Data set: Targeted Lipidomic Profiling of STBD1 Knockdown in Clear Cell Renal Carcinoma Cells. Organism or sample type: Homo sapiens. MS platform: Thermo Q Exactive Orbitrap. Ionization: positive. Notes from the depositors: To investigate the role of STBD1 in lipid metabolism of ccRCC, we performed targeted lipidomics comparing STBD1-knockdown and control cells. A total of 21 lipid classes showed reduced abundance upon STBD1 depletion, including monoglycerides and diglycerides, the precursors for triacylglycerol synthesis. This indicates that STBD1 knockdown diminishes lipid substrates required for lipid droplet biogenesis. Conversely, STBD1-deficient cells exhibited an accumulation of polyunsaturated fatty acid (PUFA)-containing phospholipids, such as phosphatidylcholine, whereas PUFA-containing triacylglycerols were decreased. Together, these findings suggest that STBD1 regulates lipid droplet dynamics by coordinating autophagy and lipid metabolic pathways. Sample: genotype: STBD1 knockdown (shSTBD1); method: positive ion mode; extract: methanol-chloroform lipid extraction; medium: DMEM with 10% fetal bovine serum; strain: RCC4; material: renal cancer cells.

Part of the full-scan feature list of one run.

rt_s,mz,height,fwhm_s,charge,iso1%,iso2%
780,442.4002,2.4e4,13,-,-,-
780,257.1379,2.4e4,15,-,-,-
780,272.2580,2.4e4,13,-,-,-
782,666.6508,4.9e5,6,1,41,-
782,1482.3025,4.2e5,5,1,95,52
782,1266.2032,3.7e5,6,-,-,-
782,680.6661,3.7e5,6,-,-,-
782,723.7335,2.8e5,6,1,47,-
782,709.7182,2.1e5,6,1,71,-
782,896.7109,1.7e5,21,1,57,25
782,660.5694,1.5e5,6,1,46,-
782,636.6289,1.4e5,6,1,48,-
782,745.7654,1.1e5,8,1,68,-
782,264.2679,9.7e4,10,-,-,-
782,502.3165,7.2e4,13,-,-,-
782,428.3844,6.3e4,11,-,-,-
782,459.2491,4.8e4,16,-,-,-
782,208.9169,4.3e4,6,-,-,-
782,392.2879,4.1e4,16,-,-,-
782,618.6676,4.0e4,6,-,-,-
782,245.1380,4.0e4,14,-,-,-
782,233.1899,3.3e4,33,-,-,-
782,242.1205,3.2e4,29,-,-,-
782,512.5041,3.2e4,14,-,-,-
782,253.1796,3.2e4,35,-,-,-
782,380.3368,2.9e4,33,-,-,-
782,263.2001,2.8e4,24,-,-,-
782,344.3156,2.8e4,14,-,-,-
782,733.7517,2.7e4,14,-,-,-
782,372.3473,2.7e4,42,-,-,-
782,344.2278,2.6e4,16,-,-,-
783,395.4056,4.6e5,94,2,47,-
783,902.6666,4.6e5,8,1,52,16
783,856.7358,4.2e5,6,-,-,-
783,913.8180,2.7e5,6,1,60,-
783,892.6382,2.3e5,8,1,57,45
783,899.8029,1.5e5,6,-,-,-
783,896.6495,1.5e5,8,-,-,-
783,614.6221,1.2e5,8,-,-,-
783,705.6005,9.9e4,13,-,-,-
783,679.7190,9.2e4,29,1,36,-
783,208.6661,8.1e4,6,-,-,-
783,283.2268,7.2e4,93,-,-,-
783,833.6762,6.9e4,6,-,-,-
783,657.6377,6.8e4,8,-,-,-
783,1038.6423,6.7e4,6,-,-,-
783,665.6925,6.4e4,7,-,-,-
783,919.6564,6.0e4,6,1,69,-
783,488.3006,5.1e4,13,-,-,-
783,933.5979,4.6e4,6,-,-,-
783,226.1799,4.5e4,27,-,-,-
783,857.5624,4.4e4,6,-,-,-
783,246.2424,4.1e4,14,-,-,-
783,537.5214,3.9e4,14,-,-,-
783,408.3684,3.8e4,16,-,-,-
783,359.3708,3.6e4,8,-,-,-
783,352.2459,3.5e4,16,-,-,-
783,330.3364,3.5e4,26,-,-,-
783,576.4181,3.4e4,14,-,-,-
783,292.2268,3.4e4,24,-,-,-
783,918.6930,3.2e4,23,-,-,-
783,719.7410,3.1e4,21,-,-,-
783,211.1691,2.6e4,29,-,-,-
785,696.6270,1.9e5,8,1,48,-
785,824.6151,1.5e5,10,1,57,-
785,674.6447,1.1e5,7,-,-,-
785,656.6343,9.5e4,7,-,-,-
785,473.2649,6.6e4,16,-,-,-
785,661.6128,5.8e4,8,-,-,-
785,1010.7482,3.9e4,7,-,-,-
785,818.8541,3.2e4,14,-,-,-
785,707.4909,3.1e4,8,-,-,-
785,432.4421,2.6e4,21,-,-,-
787,846.5960,9.1e4,10,1,59,-
787,988.7665,6.9e4,7,-,-,-
787,701.7030,5.0e4,8,-,-,-
787,843.7333,3.1e4,19,-,-,-
790,686.5852,2.1e5,6,-,-,-
790,807.5425,9.0e4,8,1,61,-
791,621.7024,1.2e5,8,1,59,-
791,407.3329,7.5e4,255,-,-,-
791,723.5908,3.2e4,11,-,-,-
791,363.3106,3.0e4,11,-,-,-
791,901.6691,2.8e4,8,-,-,-
791,920.2744,2.8e4,6,-,-,-
791,310.2356,2.8e4,33,-,-,-
791,655.5643,2.8e4,8,-,-,-
791,617.5486,2.6e4,8,-,-,-
791,327.2894,2.4e4,19,-,-,-
793,947.2867,5.5e5,8,1,81,86
793,817.7167,4.0e5,14,1,56,13
793,288.9220,2.2e5,148,-,-,-
793,907.1674,8.6e4,6,1,87,-
793,840.7022,4.9e4,9,-,-,-
793,356.9096,3.2e4,125,-,-,-
793,280.8903,2.8e4,51,-,-,-
793,422.3034,2.5e4,137,-,-,-
793,258.2428,2.4e4,16,-,-,-
793,279.0933,2.4e4,16,-,-,-
795,641.6716,9.9e4,8,-,-,-
795,420.8852,7.1e4,14,-,-,-
795,659.5590,7.1e4,9,-,-,-
795,907.6859,3.0e4,11,-,-,-
795,354.8947,2.7e4,17,-,-,-
796,834.7189,4.2e4,11,-,-,-
796,697.5751,3.4e4,27,-,-,-
798,593.6715,6.2e4,6,-,-,-
798,565.6036,4.6e4,6,-,-,-
798,922.7265,3.0e4,13,-,-,-
798,850.6311,2.9e4,11,-,-,-
799,862.7117,2.9e5,8,1,62,18
799,840.7314,1.4e5,6,1,63,-
799,678.6765,4.7e4,6,-,-,-
799,695.6838,4.3e4,8,-,-,-
799,1164.8368,3.6e4,6,-,-,-
801,688.6011,1.5e5,8,1,49,-
801,751.7653,3.8e4,8,-,-,-
801,409.9315,3.7e4,49,-,-,-
801,829.7182,3.4e4,17,1,41,-
802,848.6954,1.6e5,6,-,-,-
802,884.7117,4.8e4,21,1,54,-
802,858.6954,2.7e4,23,-,-,-
802,202.1075,2.5e4,6,-,-,-
804,852.6701,2.4e5,6,1,50,20
804,904.6836,1.3e5,6,1,54,19
804,894.6552,1.1e5,6,1,57,47
804,662.5862,4.5e4,6,-,-,-
804,473.2654,4.0e4,36,1,31,-
804,634.6496,3.7e4,6,-,-,-
804,898.6661,3.6e4,6,-,-,-
804,921.6734,2.8e4,6,-,-,-
804,915.8355,2.7e4,6,-,-,-
806,698.6442,3.4e4,7,-,-,-
807,684.6280,4.4e5,8,1,47,-
807,662.6460,1.7e5,8,1,50,-
807,536.5777,1.5e5,8,1,39,-
807,932.7546,7.6e4,7,1,63,-
807,828.6859,3.9e4,21,-,-,-
807,676.6616,3.4e4,10,-,-,-
809,691.7452,3.1e5,8,1,49,12
809,644.6354,1.6e5,8,1,50,-
809,690.6384,6.6e4,7,-,-,-
809,668.6565,6.3e4,7,-,-,-
809,807.5434,5.5e4,7,-,-,-
811,829.6895,8.2e4,8,-,-,-
811,842.6653,3.4e4,10,1,56,-
812,848.6968,5.2e5,7,1,52,15
812,618.6198,5.0e5,9,1,47,12
812,636.6305,5.0e5,9,1,47,-
812,826.7151,2.0e5,7,1,49,15
812,808.7044,9.3e4,7,1,56,-
812,674.5865,7.4e4,9,-,-,-
812,707.5945,6.1e4,5,-,-,-
812,958.7708,6.0e4,7,1,54,-
812,737.7508,2.8e4,7,-,-,-
814,816.6498,6.8e4,9,1,48,-
814,600.6097,4.9e4,7,-,-,-
814,688.6240,4.8e4,7,-,-,-
814,735.5706,2.7e4,22,1,66,-
814,648.6306,2.4e4,12,-,-,-
816,1002.7845,7.3e4,7,1,70,-
816,786.6390,7.1e4,12,1,44,-
816,1024.7657,6.5e4,7,1,60,-
816,640.6021,5.4e4,7,-,-,-
816,984.7819,2.5e4,12,1,51,-
817,494.5306,3.8e4,7,-,-,-
819,804.6854,3.7e4,28,-,-,-
819,856.7164,2.6e4,25,-,-,-
821,536.5776,1.8e5,8,1,39,-
823,830.6998,7.8e4,27,1,55,13
823,846.2944,4.5e4,7,-,-,-
823,621.5226,2.9e4,7,-,-,-
824,673.5749,4.5e5,8,1,54,12
824,663.5332,3.0e5,8,1,37,14
824,1272.1305,1.7e5,7,1,84,-
824,1230.1196,1.4e5,7,1,86,-
824,715.5460,1.3e5,7,1,54,-
824,695.6821,1.2e5,7,1,46,-
824,362.9264,6.3e4,190,-,-,-
824,550.5931,5.9e4,5,-,-,-
824,788.6539,5.8e4,10,1,42,-
824,689.5495,5.1e4,12,-,-,-
824,705.5184,4.8e4,8,-,-,-
824,556.8606,2.6e4,132,-,-,-
826,631.5645,1.3e5,13,1,52,-
827,699.5909,1.7e5,10,1,48,11
829,845.8809,1.8e5,8,1,63,-
829,686.6434,9.0e4,7,-,-,-
829,664.6612,7.0e4,8,-,-,-
831,898.7268,3.0e5,21,1,57,19
831,964.9018,2.4e5,8,1,71,-
831,811.7861,9.9e4,145,-,-,-
831,920.7091,4.5e4,23,1,73,-
832,850.7110,1.2e5,8,1,58,-
832,846.6960,8.9e4,21,1,75,21
832,829.7331,3.9e4,7,-,-,-
832,725.6060,2.5e4,11,-,-,-
834,660.6273,1.9e5,7,1,46,-
834,638.6452,1.7e5,7,1,57,-
834,705.7596,5.7e4,8,-,-,-
834,620.6350,4.0e4,10,-,-,-
834,399.3086,3.6e4,105,-,-,-
834,843.7340,3.1e4,18,-,-,-
836,872.7108,3.7e5,19,1,52,21
836,608.6344,1.0e5,6,-,-,-
836,430.9143,8.4e4,104,-,-,-
836,894.6928,6.5e4,18,1,50,-
836,995.2952,4.6e4,6,-,-,-
836,410.8568,3.7e4,32,-,-,-
836,925.7452,3.0e4,18,-,-,-
837,676.6608,5.8e5,6,1,49,-
837,1021.3051,5.7e5,8,1,102,85
837,658.6500,4.4e5,6,1,47,13
837,226.9514,2.5e5,221,-,-,-
837,856.6793,1.8e5,10,1,51,20
837,250.1778,5.5e4,156,-,-,-
837,220.9345,5.4e4,148,-,-,-
837,878.6588,4.5e4,6,-,-,-
837,488.8729,4.4e4,86,-,-,-
837,414.8683,4.3e4,145,-,-,-
837,737.5852,2.7e4,10,-,-,-
837,305.1571,2.5e4,16,-,-,-
839,339.2894,5.3e4,18,-,-,-
839,800.6891,3.9e4,24,1,54,-
839,213.1121,3.5e4,18,-,-,-
839,922.7248,3.1e4,18,1,63,-
840,684.2037,3.5e4,186,-,-,-
840,359.3711,3.0e4,14,-,-,-
840,341.2683,2.7e4,116,-,-,-
840,262.1801,2.6e4,19,-,-,-
840,707.4916,2.5e4,28,-,-,-
842,688.6005,7.0e5,8,1,47,12
842,751.7654,6.7e5,8,1,50,16
842,694.6820,5.1e5,8,1,51,-
842,737.7496,5.1e5,8,1,53,15
842,840.7291,4.0e5,6,1,47,-
842,852.6461,3.8e5,10,1,56,13
842,874.6275,2.3e5,10,1,51,16
842,822.7180,2.0e5,6,1,42,-
842,656.6316,1.9e5,8,1,43,-
842,730.5855,1.5e5,8,1,54,34
842,264.2680,7.8e4,5,-,-,-
842,942.6151,6.8e4,10,1,49,-
842,944.5785,4.6e4,6,-,-,-
842,803.7843,3.6e4,5,-,-,-
842,355.2477,3.0e4,16,-,-,-
842,734.5974,3.0e4,8,-,-,-
842,206.1904,2.9e4,19,-,-,-
842,404.8394,2.5e4,31,-,-,-
842,736.7755,2.5e4,10,-,-,-
844,708.6979,2.6e5,6,1,50,-
844,740.6141,2.1e5,8,1,55,-
844,614.6241,1.4e5,8,-,-,-
844,723.7337,1.2e5,6,-,-,-
844,689.6439,5.9e4,8,1,45,-
844,757.6045,4.5e4,6,-,-,-
844,577.5195,4.5e4,13,1,59,-
844,285.2422,4.2e4,19,-,-,-
844,603.5352,4.0e4,19,-,-,-
844,281.2108,4.0e4,14,-,-,-
844,924.7403,3.2e4,19,-,-,-
844,1010.6023,2.9e4,10,-,-,-
844,512.5042,2.7e4,8,-,-,-
844,300.2532,2.7e4,19,-,-,-
844,257.1747,2.6e4,35,-,-,-
844,272.2582,2.6e4,19,-,-,-
844,229.1071,2.6e4,16,-,-,-
844,465.4529,2.5e4,16,-,-,-
845,473.2653,5.6e4,33,-,-,-
845,932.5865,4.6e4,10,-,-,-
845,280.2352,3.3e4,31,-,-,-
855,536.4395,3.2e4,9,-,-,-
859,678.6772,2.0e5,7,1,43,14
859,700.6591,1.9e5,7,1,49,-
860,960.7851,3.0e5,7,1,57,22
860,719.7756,1.4e5,8,1,54,-
860,842.7454,1.0e5,8,-,-,-
860,938.8038,8.5e4,7,1,60,-
860,920.7925,4.2e4,7,-,-,-
862,864.7276,1.8e5,8,1,60,-
862,817.6119,1.4e5,7,1,54,-
862,687.6464,5.6e4,7,-,-,-
862,593.6717,4.6e4,8,-,-,-
862,812.6559,4.5e4,7,-,-,-
862,956.7699,2.7e4,7,-,-,-
864,986.8005,2.7e5,8,1,63,-
864,690.6166,1.1e5,7,1,61,-
864,964.8194,6.9e4,8,1,70,-
864,982.7849,6.9e4,8,1,58,-
864,634.6495,5.9e4,7,-,-,-
864,753.7817,3.6e4,7,-,-,-
864,697.7004,2.9e4,7,-,-,-
870,564.6090,9.9e4,7,1,39,-
872,686.6432,4.0e5,7,1,48,12
872,664.6613,1.5e5,7,1,55,-
872,646.6507,1.4e5,7,1,50,-
872,217.1050,2.9e4,188,-,-,-
872,844.6802,2.9e4,12,1,53,-
874,579.6192,2.1e5,7,1,41,-
874,716.6538,3.3e4,7,-,-,-
875,1096.3248,5.6e5,8,1,85,63
875,652.6606,1.7e5,7,-,-,-
875,352.8977,7.2e4,186,-,-,-
875,369.3517,4.7e4,10,-,-,-
875,414.2700,3.1e4,120,-,-,-
875,263.2002,2.6e4,11,-,-,-
875,269.1747,2.5e4,20,-,-,-
877,1095.3243,4.2e5,8,-,-,-
877,216.9227,1.7e5,129,-,-,-
877,503.9774,9.6e4,6,2,79,-
877,1039.2704,7.2e4,6,-,-,-
877,218.9197,5.0e4,129,-,-,-
877,1070.3123,4.4e4,6,-,-,-
877,261.1309,3.8e4,133,-,-,-
877,346.8806,3.2e4,38,-,-,-
877,492.8848,2.9e4,103,-,-,-
879,701.6059,2.6e5,8,1,48,15
879,717.5805,4.9e4,7,1,40,-
879,498.9016,2.9e4,121,-,-,-
882,727.6218,1.8e5,8,1,49,-
882,675.5913,6.3e4,8,-,-,-
882,722.6669,3.9e4,8,-,-,-
882,633.5803,3.7e4,13,-,-,-
882,743.5966,2.9e4,7,1,61,-
883,578.6244,1.4e5,5,-,-,-
887,765.6162,5.4e4,8,-,-,-
887,926.7587,5.0e4,22,1,67,-
887,990.7858,3.7e4,8,1,68,-
887,605.5513,2.9e4,21,-,-,-
887,967.8281,2.6e4,7,-,-,-
888,777.7448,1.5e5,7,1,55,-
888,874.7269,1.0e5,17,1,53,18
888,666.6768,7.2e4,7,1,44,-
888,688.6584,6.6e4,7,-,-,-
890,900.7428,2.4e5,18,1,62,17
890,636.6661,2.2e5,7,-,-,-
890,658.6480,1.3e5,5,-,-,-
890,940.7742,3.1e4,7,-,-,-
893,882.7340,9.2e4,7,-,-,-
893,903.6631,7.0e4,7,-,-,-
893,887.6895,6.6e4,7,-,-,-
893,880.6777,6.1e4,8,-,-,-
893,902.6590,4.7e4,8,-,-,-
893,514.5209,4.3e4,8,2,77,-
893,922.7252,4.0e4,16,1,66,27
895,660.6659,3.7e5,7,1,49,-
895,678.6767,3.7e5,7,1,48,-
895,858.6957,1.6e5,8,1,63,19
895,616.6512,1.2e5,5,-,-,-
895,716.6322,4.6e4,7,-,-,-
897,527.5288,1.0e5,8,2,68,-
897,1054.0499,4.8e4,8,1,64,-
898,453.1680,3.7e4,69,-,-,-
900,367.3361,2.6e4,7,-,-,-
903,1006.7802,2.9e4,7,-,-,-
905,1169.3428,4.2e5,7,1,109,-
905,685.4363,1.1e5,107,-,-,-
905,984.7993,9.2e4,8,1,70,-
905,1010.8150,7.7e4,8,1,63,-
905,496.4212,7.4e4,321,-,-,-
905,1030.8188,4.7e4,10,1,60,-
905,295.9565,3.1e4,186,-,-,-
905,1014.8309,2.8e4,7,-,-,-
906,579.6189,3.8e5,6,1,45,-
906,413.2665,9.7e4,190,-,-,-
906,636.6654,5.0e4,8,1,47,-
906,795.6479,2.4e4,10,-,-,-
908,510.5113,1.1e5,6,-,-,-
908,510.0099,9.8e4,8,-,-,-
908,527.5282,6.8e4,6,-,-,-
908,1019.0129,3.6e4,6,1,99,-
910,680.6926,1.8e5,7,1,50,-
910,702.6739,1.8e5,7,1,50,-
910,765.6156,4.0e4,8,-,-,-
916,599.5041,4.2e4,13,-,-,-
916,1473.9781,2.7e4,8,1,66,-
920,729.6371,1.9e5,10,1,53,14
920,755.6535,1.0e5,7,-,-,-
921,877.7850,3.0e4,12,1,77,-
923,437.1938,1.1e5,36,1,28,-
923,410.8564,4.0e4,128,-,-,-
923,923.7120,2.8e4,18,-,-,-
923,918.7562,2.4e4,15,-,-,-
925,907.7290,6.0e5,10,1,76,-
925,901.6467,5.3e5,8,1,66,23
925,922.7659,2.3e5,6,1,68,-
925,577.4246,7.7e4,5,-,-,-
925,278.8932,7.5e4,178,-,-,-
925,441.2995,6.9e4,8,-,-,-
925,902.7562,6.8e4,15,1,42,-
925,645.4887,6.1e4,5,-,-,-
925,798.7315,6.1e4,6,-,-,-
925,217.1948,4.1e4,8,-,-,-
925,513.4197,4.1e4,15,-,-,-
925,469.3929,3.4e4,6,-,-,-
925,412.8534,3.3e4,58,-,-,-
925,208.1331,2.9e4,32,-,-,-
925,540.5353,2.8e4,37,-,-,-
925,208.8908,2.8e4,11,-,-,-
925,400.8277,2.7e4,77,-,-,-
